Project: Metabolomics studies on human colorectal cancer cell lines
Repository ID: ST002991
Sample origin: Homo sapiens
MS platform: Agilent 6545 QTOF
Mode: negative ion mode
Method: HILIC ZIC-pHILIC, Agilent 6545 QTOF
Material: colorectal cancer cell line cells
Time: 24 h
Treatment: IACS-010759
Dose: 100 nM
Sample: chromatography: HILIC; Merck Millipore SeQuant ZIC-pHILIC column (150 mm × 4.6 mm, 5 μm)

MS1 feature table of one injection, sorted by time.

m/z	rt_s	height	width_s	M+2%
204.913	972	2.2e3	25	-
310.901	972	1.0e4	34	21
156.947	972	5.8e3	17	-
181.028	972	5.3e3	18	-
294.901	972	4.6e3	20	-
318.116	972	3.0e3	20	-
181.045	972	2.7e3	17	-
320.894	972	2.2e3	26	-
352.097	973	8.6e3	16	-
318.095	973	5.2e3	22	-
292.911	974	8.2e3	23	-
115.920	974	5.5e3	29	-
137.936	974	2.6e3	27	-
188.955	974	2.5e3	20	-
352.858	974	2.3e3	18	-
336.919	974	2.3e3	11	-
315.929	974	2.2e3	20	-
228.931	974	4.0e3	24	-
274.880	974	2.6e3	7	-
155.962	975	5.1e3	20	-
155.947	976	9.2e3	22	-
353.079	976	5.1e3	48	-
173.974	976	1.0e4	24	-
156.945	976	6.9e3	9	-
95.992	976	6.7e3	338	-
156.960	976	3.5e3	8	-
166.069	976	3.1e3	11	-
138.940	976	2.8e3	21	-
339.903	978	5.9e3	72	-
369.992	980	4.8e3	16	-
351.982	980	3.4e3	14	-
435.105	980	2.8e3	11	-
259.921	980	2.4e3	37	-
444.996	980	3.1e3	5	-
140.033	980	3.1e3	22	-
116.929	981	3.2e3	18	-
370.015	981	3.0e3	11	-
294.019	981	2.8e3	9	-
189.037	981	2.6e3	16	-
111.001	981	2.2e3	8	-
259.091	982	5.9e3	13	-
259.110	982	3.3e3	14	-
1086.017	982	2.9e3	20	-
298.989	982	2.7e3	11	-
218.084	982	6.5e3	27	-
131.047	982	4.2e3	34	-
339.924	982	3.1e3	34	-
300.118	983	4.0e3	18	-
77.051	983	3.2e3	20	-
544.991	983	2.2e3	19	-
300.139	983	2.1e3	9	-
173.061	984	7.4e3	17	-
77.040	984	6.7e3	16	-
120.054	984	6.4e3	75	-
217.030	984	5.9e3	39	-
145.051	984	3.7e3	15	-
196.028	984	2.8e3	16	-
239.022	986	3.2e3	41	-
78.977	986	2.5e3	9	-
215.050	986	1.0e4	38	-
122.047	986	5.2e3	20	-
129.055	986	3.7e3	27	-
416.111	986	2.9e3	14	-
603.986	986	2.3e3	8	-
311.188	987	2.8e3	27	-
130.062	987	2.6e3	5	-
216.036	987	2.2e3	22	-
469.095	987	2.1e3	20	-
217.032	988	5.7e3	5	-
166.052	988	5.3e3	11	-
359.118	988	4.0e3	12	-
326.037	988	3.4e3	14	-
238.127	988	2.7e3	45	-
417.210	988	2.5e3	7	-
411.087	988	2.5e3	48	-
297.152	988	2.4e3	25	-
562.872	989	8.6e3	70	-
333.051	989	6.7e3	19	-
167.024	989	3.3e3	21	-
325.205	989	2.5e3	10	-
494.992	989	2.4e3	14	-
99.045	990	3.3e3	26	-
282.034	990	2.5e3	9	-
131.060	990	2.2e3	7	-
302.099	991	3.9e3	13	-
302.120	991	2.4e3	9	-
283.029	991	9.0e3	45	-
170.046	991	3.2e3	15	-
352.097	992	8.5e3	21	-
144.065	992	4.9e3	16	-
205.052	992	3.6e3	39	-
333.070	992	3.3e3	6	-
344.034	992	3.2e3	14	-
167.043	992	3.1e3	25	-
146.062	992	2.5e3	7	-
560.898	993	8.9e3	29	-
189.033	993	3.7e3	23	-
174.971	993	2.9e3	7	-
723.067	993	2.9e3	21	-
329.115	993	2.8e3	51	-
99.069	993	2.7e3	13	-
339.199	993	2.5e3	46	-
491.081	993	2.5e3	18	-
366.013	993	2.4e3	26	-
488.026	993	2.4e3	18	-
438.982	993	2.3e3	27	-
216.098	993	2.1e3	20	-
325.046	993	2.1e3	42	-
416.088	993	5.9e3	55	-
362.007	993	2.2e3	18	-
942.220	993	2.2e3	12	-
243.061	994	4.7e3	16	-
986.185	994	4.3e3	13	29
435.104	994	4.1e3	12	-
155.083	994	4.0e3	15	-
243.081	994	3.0e3	16	-
153.067	994	2.7e3	17	-
185.056	994	2.6e3	19	-
95.953	994	2.1e3	17	-
240.159	994	2.1e3	54	-
366.108	995	5.1e3	20	-
254.097	995	4.6e3	17	-
197.057	995	3.5e3	20	-
360.009	995	3.2e3	23	-
184.109	995	2.8e3	16	-
160.023	995	2.7e3	18	-
289.068	995	2.3e3	13	-
171.077	995	2.2e3	18	-
367.126	995	9.2e3	9	-
228.099	995	8.8e3	16	-
254.077	995	7.3e3	17	-
701.086	995	6.7e3	19	-
337.925	995	6.4e3	78	-
160.007	995	5.0e3	18	-
170.998	995	4.8e3	23	-
964.202	995	4.5e3	13	28
144.046	995	4.0e3	43	-
417.211	995	2.7e3	5	-
171.012	995	2.4e3	22	-
140.072	995	2.2e3	35	-
305.043	996	8.1e3	16	-
350.060	996	7.2e3	25	-
260.088	996	7.2e3	17	-
305.063	996	7.0e3	18	-
361.027	996	5.4e3	22	-
273.110	996	4.6e3	12	-
198.088	996	3.1e3	16	-
366.040	996	2.8e3	17	-
330.057	996	2.6e3	26	-
111.000	996	2.6e3	7	-
331.000	996	2.2e3	12	-
529.042	996	2.1e3	18	-
372.021	997	7.1e3	26	-
288.085	997	5.0e3	18	-
1030.148	997	4.4e3	15	-
260.107	997	3.6e3	9	-
1008.167	997	3.6e3	15	-
326.032	997	3.5e3	9	-
410.049	997	2.9e3	14	-
141.068	997	2.7e3	11	-
481.108	997	2.6e3	16	-
483.735	997	2.5e3	22	-
321.086	997	8.0e3	20	-
228.117	997	5.7e3	15	-
417.186	997	5.0e3	26	-
372.042	997	3.4e3	26	-
262.086	997	3.2e3	13	-
86.025	997	2.9e3	16	-
181.061	997	2.5e3	27	-
603.984	997	2.4e3	6	-
143.061	998	7.9e3	14	-
261.091	998	7.0e3	16	-
695.078	998	3.2e3	18	-
326.050	998	2.5e3	5	-
325.205	998	2.1e3	8	-
247.448	998	2.1e3	9	-
99.057	999	5.0e3	19	-
262.087	999	3.2e3	16	-
204.053	999	2.7e3	16	-
210.088	999	4.5e3	17	-
321.108	999	4.0e3	20	-
267.159	999	2.9e3	67	-
242.099	999	2.8e3	11	-
444.996	999	2.8e3	13	-
339.925	999	2.8e3	91	-
477.727	999	2.3e3	22	-
210.106	999	2.2e3	20	-
283.049	1000	4.5e3	41	-
130.062	1000	3.4e3	22	-
351.043	1000	2.7e3	23	-
366.130	1000	2.6e3	14	-
382.123	1000	2.1e3	14	-
299.138	1001	4.2e3	11	-
293.196	1001	2.2e3	22	-
367.127	1001	7.6e3	7	-
298.989	1001	2.8e3	15	-
456.002	1001	2.1e3	26	-
242.071	1002	6.6e3	37	-
115.004	1003	4.3e3	21	-
418.098	1003	3.1e3	15	-
115.017	1003	2.7e3	21	-
862.167	1003	2.1e3	10	-
281.002	1003	3.2e3	61	-
533.103	1003	2.4e3	13	-
555.086	1003	2.1e3	7	-
175.060	1004	4.2e3	43	-
344.999	1004	2.4e3	31	-
468.127	1004	2.1e3	20	-
477.984	1004	2.1e3	28	-
511.123	1005	3.2e3	12	-
111.003	1005	2.5e3	7	-
175.025	1005	6.5e3	15	-
231.004	1005	2.9e3	72	-
416.111	1005	2.5e3	6	-
310.125	1005	2.2e3	22	-
320.028	1005	2.1e3	29	-
359.119	1006	4.7e3	20	-
233.038	1006	2.8e3	37	-
233.020	1007	5.7e3	62	-
326.035	1007	3.9e3	11	-
239.157	1007	3.4e3	66	-
359.140	1007	2.4e3	9	-
175.077	1007	2.3e3	45	-
234.923	1007	2.2e3	10	-
221.012	1007	2.2e3	40	-
71.024	1007	9.2e3	18	-
85.041	1007	3.8e3	43	-
60.019	1007	2.6e3	43	-
382.099	1008	3.2e3	16	-
180.952	1008	2.7e3	18	-
544.991	1008	2.3e3	14	-
101.025	1009	1.0e4	43	-
113.037	1009	7.4e3	59	-
101.037	1009	5.0e3	29	-
156.945	1009	3.9e3	21	-
244.033	1009	2.6e3	11	-
223.046	1009	2.4e3	14	-
118.952	1009	2.5e3	14	-
148.991	1009	2.1e3	20	-
189.036	1010	3.0e3	5	-
87.009	1010	2.6e3	26	-
228.933	1010	2.5e3	5	-
131.048	1010	2.1e3	7	-
152.012	1011	2.7e3	15	-
122.985	1011	7.8e3	18	-
244.077	1011	5.4e3	18	-
122.999	1011	3.8e3	10	-
228.931	1011	2.2e3	21	-
85.030	1012	6.5e3	42	-
182.074	1012	5.8e3	21	-
143.043	1012	3.2e3	22	-
273.991	1012	2.5e3	20	-
331.000	1012	2.4e3	45	-
60.994	1013	3.6e3	16	-
123.993	1013	3.6e3	17	-
373.082	1013	2.6e3	37	-
95.962	1014	1.0e4	18	-
100.041	1016	2.1e3	20	-
208.021	1016	2.3e3	22	-
288.075	1017	7.6e3	28	-
288.095	1017	3.6e3	8	-
223.170	1017	2.6e3	70	-
351.091	1017	2.3e3	15	-
219.051	1017	2.1e3	23	-
191.056	1018	5.0e3	21	-
217.032	1018	2.3e3	16	-
131.035	1018	4.5e3	36	-
320.025	1018	3.5e3	34	-
193.035	1019	3.7e3	28	-
327.124	1019	3.7e3	12	-
519.141	1020	2.2e3	13	-
168.044	1020	6.4e3	23	-
361.029	1020	2.8e3	12	-
191.073	1020	2.5e3	24	-
444.995	1020	2.3e3	9	-
175.043	1021	2.9e3	22	-
373.081	1021	2.6e3	10	-
1067.045	1021	2.3e3	18	-
315.080	1022	8.9e3	14	-
359.043	1022	6.1e3	14	-
337.082	1022	3.2e3	9	-
129.019	1022	2.6e3	24	-
231.020	1022	2.3e3	10	-
103.060	1024	6.6e3	18	-
129.038	1024	6.0e3	21	-
337.062	1024	5.5e3	11	-
130.051	1024	4.2e3	14	-
358.060	1024	3.3e3	17	-
527.098	1024	2.9e3	7	-
189.038	1024	2.2e3	14	-
168.028	1024	1.0e4	20	-
367.126	1024	7.2e3	24	-
315.100	1024	5.6e3	14	-
359.065	1024	3.6e3	14	-
292.114	1024	3.5e3	9	-
527.117	1024	2.5e3	9	-
336.098	1025	4.6e3	9	-
122.984	1025	4.5e3	5	-
504.129	1025	4.1e3	10	-
336.078	1026	6.4e3	14	-
84.046	1026	3.9e3	18	-
526.112	1026	2.5e3	14	-
358.081	1026	2.1e3	9	-
314.115	1026	7.2e3	16	-
276.062	1027	2.5e3	9	-
313.133	1028	8.4e3	7	-
291.130	1028	6.6e3	15	-
327.129	1028	4.0e3	16	-
108.025	1029	7.7e3	25	-
337.072	1029	2.3e3	3	-
86.025	1030	3.8e3	29	-
293.042	1030	3.8e3	11	-
291.152	1030	3.5e3	16	-
335.094	1031	3.8e3	18	-
483.074	1031	2.2e3	14	-
109.054	1032	3.7e3	20	-
315.023	1032	2.8e3	12	-
313.133	1032	9.1e3	7	-
109.041	1032	8.4e3	19	-
207.036	1032	4.5e3	23	-
357.075	1032	3.6e3	17	-
207.057	1032	3.3e3	14	-
230.039	1032	2.3e3	22	-
319.047	1033	6.5e3	28	-
270.096	1033	2.7e3	13	-
482.089	1033	2.6e3	10	-
101.072	1034	8.5e3	22	-
167.060	1034	7.9e3	20	-
270.075	1034	6.1e3	12	-
101.084	1034	4.6e3	21	-
80.966	1034	2.8e3	14	-
1046.013	1034	2.2e3	8	-
143.036	1034	2.9e3	15	-
143.048	1034	2.5e3	5	-
448.002	1034	2.2e3	15	-
99.045	1034	2.1e3	12	-
313.000	1035	2.3e3	22	-
292.078	1036	9.6e3	14	-
426.044	1036	6.0e3	21	-
273.007	1036	4.2e3	22	-
205.071	1037	4.9e3	20	-
314.040	1037	3.9e3	13	-
420.003	1038	2.3e3	16	-
171.007	1039	6.8e3	21	-
205.088	1039	2.2e3	22	-
171.022	1039	3.2e3	10	-
120.053	1041	4.5e3	28	-
607.072	1041	2.9e3	5	-
154.077	1041	2.2e3	27	-
81.954	1042	5.5e3	18	-
394.998	1042	2.7e3	25	-
81.964	1043	3.8e3	20	-
132.045	1044	8.1e3	21	-
88.052	1044	4.6e3	20	-
297.991	1044	4.0e3	21	-
229.971	1044	2.4e3	20	-
297.972	1045	8.4e3	20	-
271.023	1045	7.7e3	18	-
131.047	1045	4.0e3	34	-
269.964	1045	3.5e3	20	-
131.060	1045	2.7e3	16	-
376.964	1046	3.8e3	14	-
88.041	1047	8.7e3	20	-
281.003	1047	2.7e3	101	-
522.923	1047	2.3e3	17	-
588.895	1048	2.3e3	13	-
364.091	1048	2.2e3	19	-
482.931	1049	3.1e3	13	-
416.959	1049	2.7e3	17	-
116.084	1050	2.5e3	18	-
79.004	1050	2.3e3	21	-
208.985	1051	6.3e3	19	-
335.935	1051	5.0e3	22	-
628.054	1051	4.0e3	22	-
628.886	1051	2.4e3	12	-
234.923	1051	3.4e3	41	-
174.957	1052	8.1e3	37	-
441.899	1052	4.3e3	19	-
164.000	1052	4.1e3	23	-
481.891	1052	3.6e3	15	-
547.862	1052	3.1e3	18	-
650.035	1052	2.5e3	21	-
613.166	1052	2.1e3	4	-
156.946	1053	4.1e3	21	-
209.002	1053	3.5e3	18	-
672.018	1053	2.3e3	13	-
116.072	1054	5.3e3	18	-
613.138	1055	3.8e3	19	-
86.012	1056	4.7e3	174	-
607.102	1056	2.2e3	7	-
156.948	1057	4.6e3	16	-
181.012	1057	2.5e3	24	-
335.958	1057	2.2e3	7	-
234.941	1058	2.1e3	6	-
259.921	1059	2.2e3	17	-
560.898	1060	5.0e3	41	-
112.040	1060	2.3e3	30	-
197.975	1060	2.1e3	18	-
292.911	1061	2.7e3	33	-
156.945	1062	4.0e3	5	-
